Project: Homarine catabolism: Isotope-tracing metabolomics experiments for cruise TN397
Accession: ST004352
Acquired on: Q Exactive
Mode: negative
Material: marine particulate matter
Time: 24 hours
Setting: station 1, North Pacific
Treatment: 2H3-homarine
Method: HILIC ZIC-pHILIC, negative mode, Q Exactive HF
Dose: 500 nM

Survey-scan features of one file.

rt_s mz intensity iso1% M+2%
691 146.0544 5.8e4 - -
691 167.0569 5.7e4 - -
691 204.0887 5.5e4 - -
691 185.0827 5.3e4 - -
691 199.0620 4.1e4 - -
691 169.0513 4.1e4 - -
692 186.0780 2.2e5 - -
692 219.0508 1.7e5 - -
692 61.0269 1.0e5 - -
692 243.0992 7.7e4 - -
692 183.0671 6.3e4 - -
692 225.0893 5.6e4 - -
692 203.0935 5.5e4 - -
692 172.0703 4.2e4 - -
693 131.0354 4.0e5 - -
693 157.0513 2.7e5 - -
693 160.0621 1.1e5 - -
693 135.0303 7.6e4 - -
693 79.0290 7.1e4 - -
693 174.0667 5.7e4 - -
693 196.0625 5.2e4 - -
693 80.0243 4.8e4 - -
693 109.0510 4.8e4 - -
693 142.0402 4.6e4 - -
693 151.0505 4.6e4 - -
693 96.0444 4.6e4 - -
694 95.0603 5.5e4 - -
695 318.0962 8.5e4 - -
695 179.0569 4.6e4 - -
695 176.0573 4.4e4 - -
696 135.0555 1.1e5 - -
696 166.0616 7.9e4 - -
696 116.0060 7.7e4 - -
696 200.0938 6.9e4 - -
696 115.0292 6.3e4 - -
696 91.0390 4.9e4 - -
696 154.0615 3.9e4 - -
697 61.9982 1.3e5 - -
697 171.0058 8.2e4 - -
697 235.9535 7.4e4 - -
697 157.0611 5.8e4 - -
697 94.9628 4.3e4 - -
698 129.0548 8.5e4 - -
698 134.9810 6.5e4 - -
698 194.9395 4.8e4 - -
698 124.0559 4.1e4 - -
699 173.9569 3.3e5 - -
699 134.9597 2.8e5 - -
699 100.9846 1.2e5 - -
699 78.9657 8.7e4 - -
699 199.1701 6.3e4 - -
699 99.0440 4.9e4 - -
699 234.9214 4.6e4 - -
700 71.0127 3.6e5 - -
700 152.9704 9.0e4 - -
700 287.9118 5.5e4 - -
700 157.0115 5.4e4 - -
701 209.9339 1.2e5 - -
701 135.9701 5.4e4 - -
702 286.9124 2.2e5 - -
702 194.9055 2.2e5 - -
702 174.9542 2.2e5 - -
702 310.9025 2.1e5 - -
702 214.0483 1.6e5 - -
702 104.0343 1.5e5 - -
702 155.9462 1.1e5 - -
702 292.8918 1.0e5 - -
702 130.9564 9.1e4 - -
702 77.9685 8.9e4 - -
702 170.9963 7.6e4 - -
702 136.9572 5.0e4 - -
702 132.9534 5.0e4 - -
703 215.0740 1.2e5 - -
703 61.0360 1.1e5 - -
703 156.9432 7.3e4 - -
703 212.9375 7.0e4 - -
703 150.9374 6.5e4 - -
703 233.9242 5.2e4 - -
703 93.0003 4.7e4 - -
703 226.9141 4.4e4 - -
704 146.0352 8.5e4 - -
704 203.0935 6.6e4 - -
704 179.0569 6.3e4 - -
704 112.0142 6.3e4 - -
704 174.0667 6.1e4 - -
704 137.0541 5.0e4 - -
705 161.0455 1.5e5 - -
705 117.9277 3.9e4 - -
706 232.9247 3.2e5 - -
706 259.0132 5.8e4 - -
706 142.0402 5.2e4 - -
706 174.9615 5.0e4 - -
707 116.9276 2.9e5 - -
707 288.9093 1.1e5 - -
707 346.0563 8.9e4 - -
708 101.0597 2.1e5 - -
708 122.0350 3.8e5 - -
708 61.0043 8.1e4 - -
708 216.0890 6.4e4 - -
708 151.0506 6.0e4 - -
708 211.0375 5.9e4 - -
708 149.0542 4.7e4 - -
708 200.0574 4.3e4 - -
710 188.0564 1.2e5 - -
710 228.0698 4.9e4 - -
711 237.1244 9.2e4 - -
711 205.0728 5.1e4 - -
711 176.0573 5.1e4 - -
712 96.9838 1.2e5 - -
712 154.0614 4.7e4 - -
713 137.9397 1.9e5 - -
713 78.9178 1.3e5 - -
713 144.9745 4.8e4 - -
713 228.0889 4.7e4 - -
713 134.9810 4.7e4 - -
713 133.9843 3.9e4 - -
714 61.0013 3.3e5 - -
714 255.2333 1.6e5 - -
715 122.0349 3.1e5 - -
715 61.0083 4.9e4 - -
715 132.0194 4.8e4 - -
715 115.0503 4.7e4 - -
716 61.0037 7.3e4 - -
716 126.0300 5.7e4 - -
716 85.0396 4.7e4 - -
717 91.0389 6.5e4 - -
717 141.0297 3.9e4 - -
718 132.9933 8.1e4 - -
718 129.0297 6.3e4 - -
719 135.9442 4.3e5 - -
719 61.0271 8.1e4 - -
719 148.0621 6.4e4 - -
719 122.0714 6.3e4 - -
719 93.0277 4.7e4 - -
719 108.9365 4.3e4 - -
720 186.0254 2.1e5 - -
720 168.0272 9.8e4 - -
720 320.0115 9.5e4 - -
720 214.0812 8.5e4 - -
720 191.0569 5.2e4 - -
720 99.0077 4.5e4 - -
720 113.0234 4.4e4 - -
720 143.1070 1.9e5 - -
720 129.0185 4.3e4 - -
721 94.0400 7.0e4 - -
722 108.0444 5.9e4 - -
723 143.0344 5.6e4 - -
723 226.0183 4.1e4 - -
724 215.0097 4.7e4 - -
724 80.0107 4.2e4 - -
725 76.9869 2.3e5 - -
725 181.0138 1.3e5 - -
725 104.0244 1.2e5 - -
725 61.0361 9.4e4 - -
725 202.0032 9.3e4 - -
725 61.0043 6.3e4 - -
725 116.0343 5.8e4 - -
725 96.0193 5.1e4 - -
725 199.1702 4.7e4 - -
726 122.0350 3.3e5 - -
726 91.0210 2.3e5 - -
726 194.9966 2.0e5 - -
726 94.0036 7.4e4 - -
726 315.0692 6.1e4 - -
726 97.0033 5.1e4 - -
726 115.0139 4.2e4 - -
727 283.2646 1.1e5 - -
728 377.0860 1.3e5 - -
728 228.0698 4.7e4 - -
728 379.0830 4.3e4 - -
729 61.0089 4.7e4 - -
730 158.0717 6.1e4 - -
730 115.0059 4.0e4 - -
731 131.0350 3.7e5 - -
731 169.0514 5.6e4 - -
731 119.0354 4.8e4 - -
731 88.9870 5.0e4 - -
731 115.0139 4.4e4 - -
731 211.0736 3.9e4 - -
732 142.0402 7.0e4 - -
733 131.0353 3.9e5 - -
733 188.0938 6.8e4 - -
733 155.0355 6.1e4 - -
733 205.0729 4.3e4 - -
734 115.0504 5.1e4 - -
735 61.0012 3.9e5 - -
735 213.0893 8.9e4 - -
735 157.0115 4.1e4 - -
736 85.0396 6.4e4 - -
737 124.0507 3.5e5 - -
737 135.0191 7.4e4 - -
737 91.0390 6.9e4 - -
737 159.0301 5.7e4 - -
737 228.0699 5.1e4 - -
738 135.0554 1.1e5 - -
738 174.0878 7.4e4 - -
738 97.0032 4.2e4 - -
738 227.0575 4.1e4 - -
739 165.0408 4.8e4 - -
740 131.0817 6.6e4 - -
741 167.0570 5.1e4 - -
741 122.0714 4.1e4 - -
741 108.9364 4.0e4 - -
741 226.9086 4.0e4 - -
742 135.9701 4.8e4 - -
742 117.9277 4.3e4 - -
743 61.0268 9.1e4 - -
743 151.0618 6.9e4 - -
743 115.0027 5.9e4 - -
743 108.0323 4.7e4 - -
744 149.0542 6.3e4 - -
744 170.9963 5.2e4 - -
744 187.0245 4.9e4 - -
744 113.0233 4.1e4 - -
745 88.0393 1.4e5 - -
745 213.0886 8.6e4 - -
745 172.0097 8.4e4 - -
745 93.0276 6.4e4 - -
745 158.0717 6.1e4 - -
745 123.0666 6.0e4 - -
745 149.0348 5.5e4 - -
745 199.0620 5.3e4 - -
745 239.1059 5.1e4 - -
745 109.0509 4.7e4 - -
745 172.0511 4.3e4 - -
745 137.0541 4.2e4 - -
745 94.9560 4.1e4 - -
747 156.0560 8.8e4 - -
747 118.0038 5.4e4 - -
747 203.0572 4.1e4 - -
748 200.0939 8.6e4 - -
748 158.0354 5.1e4 - -
748 125.0711 4.6e4 - -
748 99.0077 4.1e4 - -
748 223.0736 4.0e4 - -
748 168.0771 3.9e4 - -
749 429.1255 9.5e4 - -
749 61.0369 6.7e4 - -
749 205.1595 6.5e4 - -
750 141.0007 8.1e4 - -
751 61.0048 7.1e4 - -
751 191.0568 7.0e4 - -
751 211.0737 6.3e4 - -
751 188.0938 5.2e4 - -
751 150.9374 4.9e4 - -
751 147.0557 4.0e4 - -
752 162.0303 5.3e4 - -
752 156.0406 4.2e4 - -
753 61.0092 4.6e4 - -
754 115.0503 5.9e4 - -
754 94.9631 4.7e4 - -
754 93.0196 4.6e4 - -
754 141.0297 4.3e4 - -
754 232.0843 4.1e4 - -
754 237.0894 4.0e4 - -
755 175.0620 2.9e5 - -
755 137.0348 1.6e5 - -
755 119.0605 1.2e5 - -
755 117.0199 1.1e5 - -
755 115.0058 4.1e4 - -
756 157.0115 5.2e4 - -
756 98.9729 4.8e4 - -
757 176.0572 6.5e4 - -
757 96.0193 4.9e4 - -
757 226.9052 4.2e4 - -
758 214.0805 8.4e4 - -
758 99.0077 4.3e4 - -
759 61.0272 1.1e5 - -
759 93.0448 8.1e4 - -
760 61.1154 2.2e5 - -
761 61.0175 3.6e5 - -
761 117.0911 6.3e4 - -
762 228.0699 5.1e4 - -
763 165.0187 1.5e5 - -
763 98.9729 5.9e4 - -
764 110.0350 4.2e5 - -
764 225.0893 8.5e4 - -
764 129.0185 7.1e4 - -
764 114.0551 4.4e4 - -
765 169.0514 6.4e4 - -
765 164.0653 4.3e4 - -
765 165.0408 4.2e4 - -
766 61.0269 1.1e5 - -
766 112.0506 4.3e4 - -
767 192.9720 4.3e4 - -
768 213.0890 6.3e4 - -
768 199.0736 6.1e4 - -
768 186.0780 2.7e5 - -
768 73.0284 2.2e5 - -
768 189.0778 2.0e5 - -
768 96.0557 2.0e5 - -
768 202.0732 1.7e5 - -
768 187.0621 1.5e5 - -
768 140.9648 1.2e5 - -
768 162.0779 1.1e5 - -
768 183.0672 1.1e5 - -
768 165.0776 1.0e5 - -
768 61.0274 9.1e4 - -
768 196.0625 9.0e4 - -
768 203.0936 8.6e4 - -
768 193.0727 8.3e4 - -
768 174.0780 8.2e4 - -
768 115.0292 8.1e4 - -
768 156.0560 7.8e4 - -
768 230.1049 5.6e4 - -
768 180.0774 5.0e4 - -
768 61.2216 4.5e4 - -
768 137.0712 4.5e4 - -
768 123.9986 4.0e4 - -
768 215.0097 4.0e4 - -
769 121.0398 2.7e5 - -
769 89.0134 2.0e5 - -
769 116.0244 1.9e5 - -
769 173.0827 1.7e5 - -
769 146.0352 1.5e5 - -
769 108.0557 1.5e5 - -
769 61.0176 1.4e5 - -
769 120.0194 1.2e5 - -
769 61.0268 8.7e4 - -
769 94.0400 7.0e4 - -
769 171.0059 6.8e4 - -
769 200.0575 6.6e4 - -
769 158.0717 6.1e4 - -
769 176.0460 5.1e4 - -
769 255.1000 4.3e4 - -
770 124.0507 4.3e5 - -
770 108.0193 3.3e5 - -
770 99.0189 3.3e5 - -
770 65.9974 3.2e5 - -
770 138.0664 2.8e5 - -
770 67.0290 2.4e5 - -
770 73.0158 2.3e5 - -
770 76.0029 2.3e5 - -
770 111.0190 2.3e5 - -
770 84.0192 1.7e5 - -
770 114.0187 1.6e5 - -
770 152.0458 1.4e5 - -
770 104.0244 1.2e5 - -
770 80.0243 6.5e4 - -
770 162.0303 6.0e4 - -
770 123.0303 6.0e4 - -
770 122.0714 5.8e4 - -
770 135.0193 4.3e4 - -
771 115.0504 5.9e4 - -
771 141.0661 4.2e4 - -
772 147.0291 2.8e5 - -
772 140.0457 1.2e5 - -
772 61.0361 1.0e5 - -
772 96.0444 5.8e4 - -
772 168.0773 4.0e4 - -
773 69.0083 2.3e5 - -
773 98.0349 1.1e5 - -
773 112.0394 8.3e4 - -
773 61.0368 6.4e4 - -
773 93.0277 5.4e4 - -
773 96.0193 4.9e4 - -
773 118.0037 4.3e4 - -
774 149.0461 2.7e5 - -
774 125.0347 2.2e5 - -
774 134.0715 1.9e5 - -
774 190.0730 1.5e5 - -
774 94.0036 1.3e5 - -
774 160.0621 1.1e5 - -
774 133.0592 1.1e5 - -
774 137.0460 9.7e4 - -
774 178.0617 8.4e4 - -
774 164.0823 8.3e4 - -
774 97.0033 7.7e4 - -
774 115.0139 7.6e4 - -
774 205.0729 6.5e4 - -
774 132.0388 6.3e4 - -
774 132.0194 6.0e4 - -
774 88.9870 5.3e4 - -
774 211.0735 5.1e4 - -
774 109.0033 5.1e4 - -
774 135.9702 4.3e4 - -
774 135.0385 3.9e4 - -
775 142.0403 8.0e4 - -
775 134.8938 4.0e4 - -
776 61.0107 6.1e4 - -
778 103.0026 3.9e4 - -
780 101.0234 1.6e5 - -
780 323.0289 5.2e4 - -
781 145.0135 2.1e5 - -
781 93.0196 4.8e4 - -
782 341.1093 1.5e5 - -
782 115.0041 4.9e4 - -
783 61.0048 8.1e4 - -
784 84.0444 5.7e4 - -
784 256.9467 4.3e4 - -
785 96.0557 2.0e5 - -
785 108.0557 1.4e5 - -
785 174.0667 9.9e4 - -
785 107.0370 9.4e4 - -
785 158.0465 9.3e4 - -
785 155.0356 7.2e4 - -
785 158.0354 6.6e4 - -
785 176.0824 6.2e4 - -
785 85.0396 5.6e4 - -
785 115.0503 5.5e4 - -
